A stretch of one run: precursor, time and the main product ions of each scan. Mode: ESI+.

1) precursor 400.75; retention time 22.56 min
strong (>30%): 95.0853 107.0819 107.0848 109.0639 119.0806 119.0837 121.1006 133.0975 145.0990 149.0934 157.0989 159.1148 161.0919 171.1147 173.0945 373.1949 375.2101 379.1909 383.2202 385.2346 389.2321 393.2057

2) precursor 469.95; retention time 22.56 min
strong (>30%): 133.0992 147.1150 435.2165 439.1999 439.2440 441.1970 441.2206 441.2500 443.1512 443.1956 443.2488 443.2635 445.2195 453.2206 455.2433 457.2134 457.2404 459.2269 459.2449 463.2067 463.2369 465.2212

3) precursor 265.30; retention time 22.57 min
strong (>30%): 81.0686 91.0523 105.0693 107.0834 117.0686 119.0822 129.0681 131.0840 133.0992 143.0819 143.0869 145.0991 155.0819 155.0854 157.0972 157.1025 159.1149 165.0432 165.0468 169.0988 171.1147 185.1328

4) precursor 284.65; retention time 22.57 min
strong (>30%): 93.0687 95.0826 105.0678 107.0834 107.0863 109.0976 119.0822 119.0868 131.0840 133.0992 143.0802 143.0836 145.0991 145.1024 147.1150 157.1007 159.1114 159.1167 171.1111 171.1147 183.1136 203.0677

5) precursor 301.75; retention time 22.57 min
strong (>30%): 95.0840 105.0664 105.0707 107.0834 107.0863 109.1006 119.0807 119.0853 131.0840 135.0777 143.0836 143.0869 145.0991 157.0972 161.0956 171.1147 173.0965 185.1309 197.1280 209.1320 299.1642 299.1690

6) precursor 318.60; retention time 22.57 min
strong (>30%): 93.0687 95.0826 105.0693 107.0834 119.0837 121.1007 131.0856 133.0976 135.0777 143.0802 145.0957 145.0991 145.1024 157.0990 159.0813 159.1185 169.1006 171.1184 173.0946 183.1174 313.1801 315.1982

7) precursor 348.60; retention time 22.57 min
strong (>30%): 81.0686 105.0678 107.0834 119.0822 119.0868 121.0976 133.0976 133.1008 137.0937 145.0974 145.1008 157.0990 157.1025 159.0813 159.1131 161.0920 161.0974 169.0988 171.1147 173.1297 201.1257 329.1730

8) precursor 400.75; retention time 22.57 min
strong (>30%): 105.0678 107.0834 109.0976 119.0837 121.0976 133.0976 135.0760 135.0793 143.0819 145.0974 147.1150 159.1131 159.1167 171.1166 187.1113 225.1265 373.1951 375.2075 381.2058 383.2094 385.2127 397.1940

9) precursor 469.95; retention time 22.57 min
strong (>30%): 121.1007 149.0935 435.2459 437.2399 439.2413 443.1958 443.2224 443.2490 445.2197 445.2345 449.1414 449.2128 451.2116 453.2208 455.1985 455.2315 455.2435 457.2406 457.2526 463.2703 465.1820 467.2736

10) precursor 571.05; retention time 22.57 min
strong (>30%): 540.3089 540.3252 541.3046 541.3145 541.3210
medium (5-30%): 86.0954 513.2194 513.2734 515.2186 515.2410 515.2473 519.2800 519.3056 523.2610 527.2346 527.2571 529.2383 529.2739 539.2358 540.2893 543.2302 547.2689

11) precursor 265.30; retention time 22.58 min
strong (>30%): 81.0686 105.0678 107.0849 119.0837 121.1007 129.0681 131.0824 133.0960 133.0992 141.0705 143.0819 143.0869 145.0991 155.0837 157.0955 157.0990 159.0777 159.1149 169.0970 171.1129 183.1116 183.1154

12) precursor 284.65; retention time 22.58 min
strong (>30%): 93.0674 105.0664 107.0820 107.0849 119.0822 121.0960 131.0840 133.0992 143.0819 145.0974 145.1008 147.1133 157.0955 157.1007 159.1149 161.0920 169.0970 171.1129 171.1166 173.0946 199.1100 203.0677

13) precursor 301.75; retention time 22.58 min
strong (>30%): 105.0678 107.0834 119.0853 121.0976 121.1007 123.0800 131.0840 133.0976 135.0809 143.0802 143.0852 145.0991 157.0972 159.1114 159.1167 165.0468 169.0988 171.1147 197.1300 239.1416 299.1617 299.1666

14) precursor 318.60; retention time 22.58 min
strong (>30%): 105.0693 107.0820 107.0849 109.1006 119.0837 121.0636 121.0976 131.0824 133.0992 145.0991 157.0990 159.1167 171.1129 173.0946 197.1339 211.1101 213.1241 313.1702 313.1776 313.1826 315.1908 315.1957

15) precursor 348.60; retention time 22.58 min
strong (>30%): 81.0686 95.0854 105.0693 107.0834 109.0991 119.0837 121.0991 123.0785 131.0840 133.0992 135.0793 145.0991 145.1024 147.1150 157.1007 159.1114 161.0938 169.0970 171.1129 173.0946 183.1154 331.1857

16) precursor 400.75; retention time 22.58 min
strong (>30%): 107.0834 109.0976 119.0822 121.0976 121.1007 123.0769 133.0960 133.1008 135.0793 143.0819 145.0991 147.0776 157.0972 159.1131 159.1167 161.0938 171.1147 185.1309 373.1897 379.1828 381.2030 389.2433

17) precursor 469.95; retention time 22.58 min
strong (>30%): 159.1131 435.2079 435.2166 437.2193 437.2252 439.2119 439.2207 439.2413 441.2207 441.2267 443.2224 443.2312 443.2549 445.2374 447.2422 449.1503 449.2604 453.2238 455.2285 461.2359 467.2190 467.2372

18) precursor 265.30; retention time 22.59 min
strong (>30%): 81.0698 95.0854 105.0678 107.0848 117.0655 119.0822 129.0665 131.0839 133.1008 142.0777 143.0818 145.0973 145.1007 147.1150 155.0819 157.0989 159.1149 169.0987 171.1165 173.0946 183.1116 183.1154

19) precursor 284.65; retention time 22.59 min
strong (>30%): 55.0532 95.0826 105.0678 107.0834 119.0837 121.0991 131.0839 133.0992 143.0802 143.0869 145.0956 145.0990 157.0972 157.1007 159.1131 159.1184 169.0969 171.1110 171.1165 181.0996 199.1079 282.1555

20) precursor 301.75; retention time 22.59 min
strong (>30%): 81.0685 93.0674 105.0664 105.0692 107.0834 119.0822 121.0620 131.0807 133.0976 135.0792 143.0818 145.0973 145.1007 157.0989 159.1149 159.1184 165.0467 169.0969 171.1165 183.1154 195.1108 299.1592

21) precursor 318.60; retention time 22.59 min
strong (>30%): 69.0689 105.0664 107.0848 109.0991 119.0837 121.0991 123.0800 131.0839 133.0992 143.0818 145.0990 147.1150 157.0972 157.1007 161.0938 169.0987 171.1129 185.1290 211.1467 267.1730 313.1750 315.1932

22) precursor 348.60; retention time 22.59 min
strong (>30%): 95.0840 105.0664 105.0692 107.0848 109.0976 119.0837 119.0868 121.1006 131.0855 133.1008 135.0776 145.0973 145.1007 147.1150 157.1007 159.1131 159.1184 161.0938 171.1147 173.1334 240.2326 341.1754

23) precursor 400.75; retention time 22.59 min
strong (>30%): 95.0826 105.0692 107.0834 119.0852 123.0753 133.0992 135.0776 137.0953 145.0990 147.1167 157.0972 159.1149 161.0991 169.0987 171.1147 187.1132 213.1240 383.2175 389.2432 389.2487 397.2051 397.2247

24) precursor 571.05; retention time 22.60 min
strong (>30%): 511.2302 513.2288 515.2568 515.2663 517.2217 517.2568 519.3151 523.1774 523.2576 525.2570 527.2441 529.2285 531.2554 539.2259 539.2878 540.3087 540.3185 541.2327 541.2457 543.2072 547.2622 547.2885

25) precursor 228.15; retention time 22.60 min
strong (>30%): 78.0818
medium (5-30%): 55.0532 67.0537 69.0689 79.0537 81.0685 91.0523 93.0687 95.0840 105.0678 107.0834 109.0991 119.0837 128.0620 129.0681 131.0839 133.0992 143.0818 145.0990 151.0541 157.0989
weak (<5%): 117.0700

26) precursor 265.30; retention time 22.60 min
strong (>30%): 105.0692 107.0848 119.0837 121.0975 128.0589 129.0665 129.0697 131.0839 133.0976 142.0760 143.0818 145.0990 155.0836 157.0989 159.1166 159.1202 161.0938 169.1006 171.1129 171.1165 173.0946 183.1173

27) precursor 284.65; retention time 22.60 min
strong (>30%): 93.0674 105.0678 107.0834 109.0991 119.0822 119.0852 131.0823 133.0976 135.0760 143.0818 143.0852 145.1007 157.0972 157.1007 157.1042 159.1131 159.1166 169.0987 171.1129 183.1116 209.1299 282.1555

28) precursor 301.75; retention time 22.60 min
strong (>30%): 93.0674 95.0840 105.0678 105.0721 107.0834 119.0852 131.0823 133.0976 143.0835 145.0956 145.0990 155.0819 157.0989 159.1149 165.0449 165.0485 173.1278 181.0977 183.1135 185.0946 197.1319 299.1665

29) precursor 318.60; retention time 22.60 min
strong (>30%): 81.0685 95.0826 105.0707 107.0848 109.1005 119.0822 119.0852 121.0975 133.0992 143.0835 143.0869 145.0990 157.0989 159.1149 171.1110 171.1165 183.1173 313.1775 313.1875 315.1882 315.1932 315.1982

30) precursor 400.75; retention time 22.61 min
strong (>30%): 107.0819 107.0848 119.0822 119.0852 121.0991 135.0792 145.0973 145.1007 147.1133 149.0935 157.0972 159.1149 163.1118 171.1165 373.1950 379.1827 383.1873 383.2093 387.1990 389.2487 393.1946 399.2138

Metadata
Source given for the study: Water
Method: in-house method, reversed-phase LC-HRMS
Material: river water passive sampler extract
